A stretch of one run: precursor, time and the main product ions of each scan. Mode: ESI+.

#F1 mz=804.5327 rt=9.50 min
86.094 : 39
146.978 : 272
184.068 : 999
185.071 : 73
341.297 : 23
599.487 : 36
600.490 : 22
603.525 : 35
604.522 : 22
605.532 : 21
621.471 : 118
622.473 : 48
623.468 : 45
625.500 : 74
647.482 : 20
665.493 : 30
745.457 : 93
746.467 : 49
747.469 : 67
748.460 : 27
749.488 : 92
750.494 : 35
751.509 : 22
782.547 : 31
783.547 : 42
784.557 : 28
804.529 : 115

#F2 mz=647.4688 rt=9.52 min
184.066 : 10
313.265 : 26
333.193 : 16
335.210 : 89
336.215 : 26
391.235 : 55
392.241 : 10
624.741 : 9
625.081 : 13
644.443 : 114
645.451 : 176
647.469 : 999

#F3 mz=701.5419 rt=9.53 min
184.068 : 999
185.071 : 46
226.944 : 31
698.424 : 22
698.493 : 30
699.505 : 40
701.545 : 32

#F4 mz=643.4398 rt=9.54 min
81.072 : 28
99.077 : 32
189.110 : 44
227.123 : 201
313.264 : 130
333.196 : 78
335.210 : 183
389.223 : 51
391.235 : 116
411.337 : 30
589.468 : 40
639.739 : 93
640.071 : 112
640.417 : 132
640.739 : 33
641.376 : 41
641.422 : 37
641.732 : 29
643.439 : 999

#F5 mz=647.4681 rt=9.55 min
109.097 : 9
313.264 : 13
333.194 : 16
334.199 : 10
335.210 : 104
336.213 : 26
389.218 : 7
391.232 : 67
392.240 : 15
629.470 : 7
644.441 : 89
645.375 : 12
645.452 : 153
647.469 : 999

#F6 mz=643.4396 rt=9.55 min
227.122 : 284
228.126 : 54
229.136 : 28
265.100 : 41
277.210 : 28
311.254 : 34
313.266 : 139
333.195 : 111
334.201 : 30
335.210 : 180
389.216 : 79
391.237 : 61
392.243 : 35
483.362 : 34
639.738 : 55
640.076 : 73
640.409 : 70
641.402 : 62
641.720 : 39
643.437 : 999

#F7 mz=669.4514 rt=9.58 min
125.091 : 7
158.958 : 8
226.944 : 10
227.121 : 37
277.204 : 7
283.255 : 49
284.256 : 11
294.206 : 8
311.288 : 75
312.291 : 14
333.193 : 113
334.200 : 22
335.208 : 65
336.212 : 8
337.262 : 19
338.265 : 9
339.281 : 24
351.246 : 15
389.215 : 47
390.225 : 12
391.233 : 32
531.352 : 9
571.384 : 10
666.460 : 7
666.619 : 11
667.385 : 8
667.442 : 20
669.451 : 999

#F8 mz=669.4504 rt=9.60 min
125.093 : 8
145.097 : 6
158.959 : 6
226.943 : 10
227.122 : 43
283.255 : 48
284.258 : 11
311.286 : 57
312.288 : 8
333.194 : 104
334.196 : 23
335.208 : 60
337.262 : 21
339.282 : 14
351.242 : 9
389.218 : 68
390.226 : 14
391.235 : 22
437.351 : 7
509.370 : 9
571.377 : 7
615.469 : 5
629.368 : 8
667.433 : 10
667.628 : 5
669.452 : 999

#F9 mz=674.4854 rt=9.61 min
184.067 : 68
333.191 : 22
334.195 : 28
335.209 : 267
336.216 : 51
339.280 : 20
375.246 : 22
389.219 : 30
391.235 : 135
392.236 : 42
670.447 : 25
671.334 : 36
671.465 : 798
672.470 : 306
674.487 : 999

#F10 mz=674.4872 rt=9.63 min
184.068 : 61
333.192 : 68
334.198 : 32
335.210 : 142
389.229 : 23
391.234 : 98
671.464 : 999
672.472 : 369
674.485 : 454

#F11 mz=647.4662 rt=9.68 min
226.105 : 7
313.266 : 15
314.264 : 9
317.198 : 8
333.196 : 9
335.208 : 99
336.208 : 20
390.222 : 8
391.233 : 47
392.236 : 7
519.340 : 8
535.393 : 7
537.359 : 21
612.399 : 7
644.080 : 89
644.415 : 150
644.749 : 62
645.085 : 35
645.448 : 49
647.468 : 999

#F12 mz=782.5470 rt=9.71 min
86.093 : 84
146.977 : 819
147.980 : 26
164.988 : 65
184.068 : 999
185.070 : 52
239.229 : 22
265.243 : 28
467.242 : 26
575.485 : 30
577.504 : 308
578.506 : 120
579.510 : 24
597.469 : 34
598.472 : 23
599.485 : 467
600.488 : 179
601.494 : 59
721.458 : 44
723.473 : 510
724.478 : 240
725.488 : 56
780.535 : 59
782.546 : 876

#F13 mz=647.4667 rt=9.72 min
184.066 : 5
313.266 : 22
314.270 : 8
335.209 : 96
336.213 : 25
391.234 : 50
392.234 : 9
393.244 : 5
475.325 : 6
489.338 : 5
519.350 : 9
520.363 : 10
537.367 : 5
643.900 : 6
643.999 : 6
644.079 : 105
644.416 : 144
644.747 : 60
644.963 : 5
645.001 : 5
645.085 : 38
645.353 : 18
645.448 : 34
645.899 : 5
647.468 : 999

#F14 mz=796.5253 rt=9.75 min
86.094 : 49
146.977 : 78
184.068 : 999
185.071 : 56
361.261 : 32
385.268 : 29
599.491 : 22
613.463 : 211
614.468 : 97
615.480 : 34
616.472 : 20
723.475 : 22
737.457 : 196
738.453 : 94
739.463 : 64
782.550 : 73
783.539 : 28
794.527 : 21
794.586 : 30
796.525 : 210

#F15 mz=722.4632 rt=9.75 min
184.067 : 999
185.071 : 63
226.945 : 43
540.455 : 162
655.478 : 43
656.477 : 47
664.441 : 96
665.451 : 54
685.414 : 45
719.434 : 48
719.513 : 117
720.512 : 92
720.576 : 62
722.462 : 563

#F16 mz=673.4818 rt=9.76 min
184.067 : 7
200.948 : 6
265.952 : 5
312.290 : 6
333.194 : 26
334.198 : 12
335.209 : 129
336.212 : 23
339.277 : 16
359.211 : 6
389.218 : 10
390.226 : 7
391.234 : 55
392.240 : 17
545.370 : 8
563.385 : 9
669.449 : 10
670.453 : 174
671.463 : 118
673.483 : 999

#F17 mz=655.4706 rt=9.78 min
226.944 : 24
316.183 : 39
319.211 : 33
375.240 : 38
629.406 : 22
629.745 : 57
637.477 : 23
652.447 : 253
653.415 : 177
653.627 : 22
653.739 : 134
655.476 : 999

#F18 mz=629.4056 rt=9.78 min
90.974 : 43
104.106 : 41
187.109 : 43
226.945 : 46
519.409 : 41
615.484 : 48
627.431 : 95
629.404 : 999

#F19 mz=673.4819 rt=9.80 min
184.068 : 10
226.945 : 5
313.263 : 9
335.209 : 84
336.212 : 24
339.281 : 19
340.282 : 7
391.235 : 56
392.238 : 16
533.368 : 6
670.389 : 6
670.453 : 48
671.465 : 65
673.482 : 999

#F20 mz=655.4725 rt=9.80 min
226.946 : 86
283.251 : 61
311.287 : 62
315.187 : 70
319.216 : 46
337.265 : 51
637.450 : 45
652.441 : 377
653.404 : 347
653.444 : 199
653.747 : 314
655.472 : 999

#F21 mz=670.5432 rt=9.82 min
81.066 : 48
95.082 : 59
227.126 : 55
265.248 : 56
277.206 : 70
283.256 : 291
284.257 : 64
311.287 : 268
312.286 : 79
333.192 : 54
335.208 : 999
336.210 : 64
339.277 : 277
340.286 : 51
351.242 : 42
391.234 : 364
493.374 : 112
507.379 : 47
533.374 : 98
533.401 : 129
534.407 : 71
535.409 : 40
559.388 : 45
667.441 : 83
668.078 : 62
668.430 : 49
668.610 : 150
668.753 : 86

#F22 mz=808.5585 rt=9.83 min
86.094 : 46
146.977 : 331
164.986 : 31
184.068 : 999
185.070 : 62
603.524 : 48
604.514 : 28
605.529 : 41
623.484 : 28
625.498 : 203
626.498 : 67
627.515 : 94
628.512 : 30
673.476 : 23
747.473 : 57
748.483 : 27
749.486 : 129
750.492 : 82
751.499 : 100
752.509 : 37
785.513 : 34
806.497 : 25
806.544 : 62
808.560 : 286

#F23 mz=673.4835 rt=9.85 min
335.211 : 115
336.212 : 26
339.279 : 17
340.284 : 7
391.234 : 69
392.237 : 19
533.359 : 7
559.384 : 9
573.399 : 10
670.454 : 6
671.467 : 26
673.483 : 999

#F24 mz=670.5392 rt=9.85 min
109.098 : 31
119.080 : 38
121.097 : 36
149.128 : 36
265.243 : 36
269.164 : 37
277.209 : 69
283.256 : 211
284.260 : 34
311.284 : 189
312.290 : 37
333.192 : 32
335.210 : 999
336.215 : 129
339.279 : 263
340.284 : 72
351.241 : 70
391.234 : 501
392.235 : 70
415.229 : 36
493.374 : 81
533.407 : 212
534.408 : 72
559.384 : 80
573.409 : 36
651.441 : 32
668.434 : 32
668.600 : 87

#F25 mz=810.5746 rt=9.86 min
86.094 : 59
146.977 : 350
164.985 : 23
184.068 : 999
185.071 : 46
207.991 : 23
467.236 : 24
603.519 : 69
605.532 : 58
623.478 : 21
625.497 : 135
626.504 : 60
627.517 : 111
628.521 : 40
673.485 : 56
674.486 : 20
748.479 : 25
749.488 : 165
750.488 : 81
751.500 : 101
752.508 : 48
782.551 : 29
808.560 : 282
810.575 : 234

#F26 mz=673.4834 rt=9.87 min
335.209 : 101
336.212 : 21
339.277 : 14
340.283 : 5
391.234 : 59
392.239 : 15
533.364 : 9
559.382 : 9
573.395 : 7
670.454 : 12
671.465 : 50
673.483 : 999

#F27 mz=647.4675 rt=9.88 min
313.263 : 32
333.194 : 101
335.210 : 61
389.217 : 52
391.233 : 49
645.453 : 999
647.467 : 654

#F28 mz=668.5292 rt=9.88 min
95.085 : 86
109.098 : 143
158.955 : 92
226.946 : 353
227.121 : 91
229.137 : 132
265.248 : 157
269.166 : 229
277.212 : 147
283.257 : 255
284.263 : 107
311.286 : 853
312.288 : 137
331.176 : 134
333.192 : 469
335.210 : 999
339.279 : 754
351.241 : 104
359.207 : 149
389.223 : 106
391.234 : 509
493.375 : 255
533.407 : 596
534.410 : 205
559.384 : 124
573.396 : 130
651.443 : 205
652.433 : 107

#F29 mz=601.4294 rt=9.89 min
90.973 : 49
158.959 : 87
184.067 : 38
226.946 : 86
317.198 : 146
373.225 : 135
557.484 : 48
599.423 : 47
601.425 : 999

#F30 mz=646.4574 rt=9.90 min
313.264 : 70
314.269 : 21
333.195 : 270
334.197 : 45
335.207 : 35
335.249 : 16
389.219 : 195
390.222 : 50
391.229 : 20
643.378 : 14
644.076 : 21
644.489 : 14
646.457 : 999

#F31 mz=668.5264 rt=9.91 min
83.084 : 124
109.097 : 106
119.082 : 213
158.957 : 109
226.943 : 315
247.234 : 125
283.256 : 658
284.255 : 105
311.286 : 659
312.288 : 302
313.280 : 140
333.192 : 838
335.212 : 822
339.281 : 999
340.285 : 191
359.207 : 150
367.237 : 168
389.218 : 372
390.226 : 101
391.236 : 529
493.373 : 209
511.248 : 150
533.366 : 177
533.402 : 238
534.410 : 223
651.447 : 143
665.430 : 106
666.623 : 127

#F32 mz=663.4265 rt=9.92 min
184.070 : 55
226.941 : 103
283.252 : 77
293.206 : 131
311.282 : 88
631.478 : 79
660.402 : 150
660.479 : 104
661.484 : 464
663.426 : 999

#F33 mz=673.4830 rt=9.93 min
333.193 : 98
335.209 : 102
336.214 : 20
339.279 : 31
389.217 : 58
391.237 : 69
671.467 : 999
673.483 : 843

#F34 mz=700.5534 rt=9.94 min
184.068 : 71
226.944 : 38
252.261 : 96
256.254 : 20
264.261 : 999
265.264 : 217
266.271 : 24
282.272 : 139
283.276 : 32
490.486 : 34
502.485 : 67
503.490 : 23
504.503 : 21
520.497 : 176
521.497 : 82
522.500 : 20
682.547 : 73
683.541 : 46
697.485 : 191
698.484 : 108

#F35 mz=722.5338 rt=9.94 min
184.068 : 100
185.069 : 10
226.942 : 19
264.262 : 8
397.263 : 11
578.513 : 8
655.476 : 28
656.477 : 13
719.507 : 12
720.487 : 14
722.535 : 999

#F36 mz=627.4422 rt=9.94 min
90.974 : 18
158.961 : 17
226.946 : 32
293.201 : 32
311.247 : 29
317.200 : 206
318.204 : 20
373.225 : 99
624.043 : 20
624.395 : 31
625.392 : 18
625.425 : 21
627.442 : 999

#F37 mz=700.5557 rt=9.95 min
184.068 : 92
226.944 : 66
252.260 : 119
253.264 : 30
256.254 : 22
264.261 : 999
265.264 : 202
282.270 : 124
283.274 : 24
502.485 : 61
520.495 : 131
521.497 : 39
682.539 : 44
683.548 : 31
697.480 : 244
698.484 : 124
698.543 : 43
700.566 : 121

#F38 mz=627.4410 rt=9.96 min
158.961 : 30
216.916 : 48
226.944 : 49
293.202 : 20
313.264 : 24
317.200 : 156
318.208 : 39
373.226 : 73
374.232 : 21
624.392 : 23
625.409 : 24
627.441 : 999

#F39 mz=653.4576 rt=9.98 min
107.963 : 7
158.959 : 12
226.947 : 8
277.209 : 9
283.256 : 6
317.198 : 152
318.200 : 34
337.264 : 32
373.225 : 69
374.227 : 16
587.453 : 6
649.747 : 10
650.092 : 8
650.428 : 7
651.422 : 8
651.491 : 8
653.456 : 999

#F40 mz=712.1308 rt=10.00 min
146.973 : 144
184.069 : 185
341.287 : 120
373.192 : 218
375.199 : 156
429.219 : 137
528.461 : 250
529.462 : 219
551.313 : 117
573.467 : 277
616.635 : 126
645.453 : 243
647.410 : 112
652.452 : 350
653.449 : 242
675.500 : 126
709.465 : 173
712.121 : 999

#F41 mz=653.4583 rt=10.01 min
158.960 : 5
226.944 : 7
283.251 : 6
317.199 : 204
318.204 : 43
337.264 : 26
373.225 : 67
374.226 : 17
375.230 : 5
649.754 : 7
650.408 : 5
651.412 : 5
653.458 : 999

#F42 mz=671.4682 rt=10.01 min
129.985 : 6
158.958 : 9
226.944 : 21
277.208 : 16
283.252 : 37
311.288 : 44
312.289 : 14
333.148 : 8
333.194 : 134
334.196 : 34
335.211 : 8
337.264 : 14
339.282 : 25
341.291 : 7
359.218 : 11
361.227 : 7
389.222 : 46
390.222 : 15
391.235 : 7
415.232 : 9
649.091 : 7
668.434 : 7
668.548 : 6
668.606 : 21
669.434 : 29
669.604 : 10
669.946 : 8
671.468 : 999

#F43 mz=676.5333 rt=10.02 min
95.082 : 46
99.077 : 47
135.113 : 52
161.129 : 59
179.137 : 116
184.065 : 80
200.946 : 51
226.944 : 95
264.260 : 125
265.956 : 71
277.210 : 165
278.208 : 45
282.274 : 96
335.211 : 200
337.264 : 270
341.297 : 40
351.242 : 134
361.229 : 73
391.230 : 79
613.467 : 214
614.463 : 82
672.473 : 70
673.094 : 98
673.483 : 999
674.424 : 70
674.487 : 425

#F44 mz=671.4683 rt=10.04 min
226.941 : 19
227.122 : 35
265.956 : 17
282.271 : 34
283.255 : 138
284.258 : 44
311.286 : 118
312.285 : 41
333.195 : 65
334.194 : 16
335.207 : 26
340.283 : 17
359.217 : 16
389.218 : 56
649.091 : 18
668.111 : 17
668.428 : 19
668.618 : 32
669.111 : 18
669.459 : 151
669.602 : 21
669.950 : 73
671.469 : 999

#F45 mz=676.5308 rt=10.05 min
129.984 : 49
151.107 : 69
184.070 : 202
226.944 : 54
264.265 : 79
265.956 : 98
277.206 : 92
282.267 : 266
283.280 : 98
335.211 : 87
337.231 : 47
337.259 : 126
351.240 : 51
391.237 : 92
607.388 : 55
613.462 : 97
614.465 : 75
673.077 : 51
673.402 : 96
673.482 : 999
674.429 : 119
674.485 : 354

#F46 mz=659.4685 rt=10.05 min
158.962 : 47
226.946 : 113
252.872 : 86
319.177 : 164
320.855 : 89
375.204 : 56
634.075 : 45
634.367 : 42
634.413 : 48
656.474 : 187
657.472 : 129
659.469 : 999

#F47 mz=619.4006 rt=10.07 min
158.959 : 54
226.945 : 79
351.949 : 62
415.966 : 62
475.973 : 57
477.980 : 85
539.990 : 328
557.999 : 84
616.449 : 50
616.892 : 48
617.441 : 117
619.404 : 999

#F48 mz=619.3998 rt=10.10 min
129.982 : 61
158.960 : 78
216.917 : 67
329.947 : 77
393.966 : 61
415.958 : 70
455.979 : 59
477.983 : 64
539.995 : 281
541.000 : 76
558.003 : 85
616.465 : 98
617.437 : 81
619.402 : 999

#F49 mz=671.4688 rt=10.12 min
129.984 : 12
226.941 : 19
265.953 : 16
282.273 : 15
283.256 : 66
284.259 : 16
311.285 : 69
312.290 : 14
333.195 : 165
334.198 : 50
335.207 : 15
339.278 : 15
389.221 : 149
390.223 : 41
533.370 : 20
571.384 : 15
668.101 : 40
668.435 : 133
668.602 : 21
668.673 : 14
668.775 : 45
668.949 : 15
669.101 : 28
669.449 : 221
669.608 : 19
669.851 : 20
669.951 : 160
671.470 : 999

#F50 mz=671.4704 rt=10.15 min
158.960 : 39
226.942 : 69
265.959 : 31
282.275 : 33
283.257 : 159
311.286 : 259
312.292 : 68
333.195 : 239
334.196 : 58
335.211 : 32
389.219 : 117
390.223 : 30
533.370 : 36
667.912 : 32
668.013 : 31
668.096 : 259
668.432 : 497
668.609 : 104
668.767 : 279
668.940 : 40
669.100 : 109
669.341 : 34
669.385 : 38
669.448 : 738
669.603 : 76
669.952 : 422
671.470 : 999

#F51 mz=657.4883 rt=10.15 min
226.946 : 62
283.258 : 51
319.214 : 43
321.199 : 34
321.235 : 73
375.237 : 28
654.098 : 92
654.462 : 265
654.584 : 39
655.471 : 243
657.488 : 999

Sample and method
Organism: Mus musculus
Mass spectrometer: impact
Preparation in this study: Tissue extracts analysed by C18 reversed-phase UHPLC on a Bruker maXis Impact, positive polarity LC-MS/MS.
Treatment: Candida colonization
Method: C18 RP-UHPLC positive maXis Impact
Material: uterus
Repository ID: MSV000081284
